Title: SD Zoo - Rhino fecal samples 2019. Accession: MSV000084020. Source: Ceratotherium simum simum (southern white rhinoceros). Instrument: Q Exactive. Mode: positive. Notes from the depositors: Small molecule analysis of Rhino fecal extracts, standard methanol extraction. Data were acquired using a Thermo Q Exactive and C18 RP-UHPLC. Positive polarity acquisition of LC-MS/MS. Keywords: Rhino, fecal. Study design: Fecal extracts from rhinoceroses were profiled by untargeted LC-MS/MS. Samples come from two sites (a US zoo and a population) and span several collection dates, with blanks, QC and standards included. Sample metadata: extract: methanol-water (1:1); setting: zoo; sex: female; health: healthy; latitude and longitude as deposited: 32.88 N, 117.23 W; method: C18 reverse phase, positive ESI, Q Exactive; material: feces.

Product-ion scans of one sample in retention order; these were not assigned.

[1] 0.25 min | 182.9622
m/z, intensidade %
109.076, 8
116.988, 8
134.999, 36
140.961, 8
153.009, 27
156.974, 10
158.972, 100
162.994, 47
172.978, 7
176.983, 78

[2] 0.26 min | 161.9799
m/z, intensidade %
60.081, 3
84.045, 2
98.060, 3
102.055, 3
103.039, 4
133.035, 3
138.964, 9
156.975, 100
157.976, 7
161.980, 3

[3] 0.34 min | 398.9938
m/z, intensidade %
110.072, 7
180.903, 6
180.975, 18
198.985, 100
199.988, 10
216.996, 17
240.996, 52
246.059, 6
259.006, 25
301.019, 26

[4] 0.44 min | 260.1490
m/z, intensidade %
84.081, 100
86.097, 84
101.060, 21
112.076, 16
129.102, 23
130.086, 54
144.102, 51
146.092, 17
147.113, 17
260.151, 51

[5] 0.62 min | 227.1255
m/z, intensidade %
70.065, 8
86.097, 8
90.977, 27
126.055, 8
140.070, 10
164.070, 9
192.065, 11
220.159, 8
227.124, 100

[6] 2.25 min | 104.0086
m/z, intensidade %
58.066, 4
60.987, 12
78.997, 24
84.960, 4
97.008, 100
99.003, 9

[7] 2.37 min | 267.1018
m/z, intensidade %
123.044, 10
157.065, 9
193.101, 11
207.081, 100
221.097, 48
222.109, 9
225.091, 10
249.091, 32
249.116, 9
267.099, 57

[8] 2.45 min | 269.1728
m/z, intensidade %
59.899, 5
103.872, 7
109.065, 8
176.202, 6
269.172, 100

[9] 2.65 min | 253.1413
m/z, intensidade %
195.032, 4
208.918, 4
213.043, 50
226.220, 4
231.054, 100
235.075, 4
236.038, 9
236.782, 4
249.065, 21
253.141, 97

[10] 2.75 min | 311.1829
m/z, intensidade %
107.049, 5
201.067, 4
247.077, 7
265.085, 24
265.179, 9
311.182, 100

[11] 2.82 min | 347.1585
m/z, intensidade %
113.864, 5
160.097, 13
204.064, 40
265.086, 23
311.092, 45
312.095, 9
336.171, 7
347.157, 100

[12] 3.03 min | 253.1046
m/z, intensidade %
81.070, 7
91.866, 5
163.030, 5
206.153, 28
207.157, 7
211.075, 7
234.149, 29
235.152, 8
253.106, 100

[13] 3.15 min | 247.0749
m/z, intensidade %
84.081, 6
105.070, 6
110.097, 5
119.086, 6
120.081, 7
124.087, 8
174.127, 7
188.143, 7
216.850, 5
247.075, 100

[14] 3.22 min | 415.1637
m/z, intensidade %
171.032, 3
209.048, 3
227.059, 29
245.070, 100
246.073, 6
263.080, 41
415.164, 25

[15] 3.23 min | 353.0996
m/z, intensidade %
84.081, 7
91.867, 5
108.080, 3
109.102, 3
196.097, 9
199.829, 3
227.118, 3
289.190, 6
322.917, 3
353.100, 100

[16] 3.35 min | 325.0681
m/z, intensidade %
67.055, 8
81.070, 8
83.086, 8
93.070, 10
95.049, 11
249.043, 9
289.177, 9
306.206, 12
307.151, 15
325.070, 100

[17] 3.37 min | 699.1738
m/z, intensidade %
91.866, 6
231.032, 5
249.043, 11
325.075, 45
343.085, 45
344.089, 5
369.065, 100
370.068, 8
387.075, 100
388.077, 6

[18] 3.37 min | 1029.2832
m/z, intensidade %
249.045, 6
298.994, 4
325.075, 36
343.084, 36
344.085, 5
369.064, 100
369.109, 7
370.067, 6
387.075, 75
388.077, 8

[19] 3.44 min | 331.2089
m/z, intensidade %
79.088, 4
91.868, 5
132.022, 4
198.053, 4
225.090, 5
249.091, 6
253.085, 7
267.101, 14
295.096, 23
331.211, 100

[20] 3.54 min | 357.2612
m/z, intensidade %
60.974, 4
202.024, 6
262.841, 6
325.116, 18
357.261, 100

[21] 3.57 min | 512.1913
m/z, intensidade %
52.952, 5
59.986, 6
133.087, 8
179.159, 8
413.141, 12
423.123, 100
424.125, 15
441.132, 26
442.134, 8
459.142, 42

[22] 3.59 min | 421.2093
m/z, intensidade %
52.961, 5
87.044, 6
125.908, 7
421.211, 100

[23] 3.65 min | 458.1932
m/z, intensidade %
54.047, 5
60.993, 6
75.018, 7
100.076, 14
185.183, 6
267.255, 7
324.252, 12
342.265, 12
423.121, 8
458.195, 100

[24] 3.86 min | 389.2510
m/z, intensidade %
50.934, 4
52.944, 5
104.070, 6
181.188, 4
191.055, 4
329.749, 5
354.263, 5
371.176, 5
389.251, 100

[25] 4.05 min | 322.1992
m/z, intensidade %
52.896, 5
73.941, 6
81.070, 12
135.116, 8
145.101, 8
149.852, 6
165.010, 6
180.057, 5
273.227, 5
322.200, 100

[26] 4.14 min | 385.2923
m/z, intensidade %
56.968, 1
86.097, 2
123.042, 1
135.968, 1
210.139, 2
308.260, 2
353.928, 1
385.293, 100

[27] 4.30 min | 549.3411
m/z, intensidade %
83.085, 3
227.154, 3
285.160, 3
299.175, 42
300.183, 100
301.189, 13
413.306, 3
424.259, 9
425.266, 8
549.338, 15

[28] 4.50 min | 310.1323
m/z, intensidade %
81.070, 7
213.080, 10
231.090, 5
239.095, 6
251.095, 11
257.106, 5
269.106, 50
287.117, 100
288.119, 8
305.127, 82

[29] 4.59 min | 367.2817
m/z, intensidade %
192.826, 5
367.283, 100

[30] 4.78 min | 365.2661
m/z, intensidade %
59.930, 5
195.887, 6
202.978, 6
243.181, 6
264.778, 7
365.267, 100

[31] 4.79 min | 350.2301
m/z, intensidade %
51.619, 7
52.141, 6
56.373, 5
61.252, 6
84.186, 7
84.426, 7
90.977, 9
107.150, 7
324.217, 8
350.232, 100

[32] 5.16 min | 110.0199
m/z, intensidade %
67.055, 8
72.937, 4
77.999, 14
81.070, 3
87.004, 100
88.004, 3
90.948, 4
96.009, 9
100.024, 2
105.003, 3

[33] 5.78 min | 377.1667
m/z, intensidade %
56.965, 27
170.963, 28
188.973, 13
281.179, 15
295.195, 32
299.189, 70
313.204, 16
317.201, 12
359.156, 16
377.166, 100

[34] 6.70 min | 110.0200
m/z, intensidade %
67.055, 5
72.937, 3
77.999, 15
81.070, 3
87.004, 100
88.004, 9
90.948, 3
96.009, 9
97.010, 3

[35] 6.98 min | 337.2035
m/z, intensidade %
64.978, 48
91.865, 20
111.993, 17
214.072, 25
263.108, 20
337.203, 100

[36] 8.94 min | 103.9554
m/z, intensidade %
58.065, 13
61.935, 5
62.929, 100
97.939, 6

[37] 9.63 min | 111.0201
m/z, intensidade %
55.055, 64
69.045, 100
83.060, 70
93.070, 64

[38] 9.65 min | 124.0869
m/z, intensidade %
83.060, 6
124.087, 100
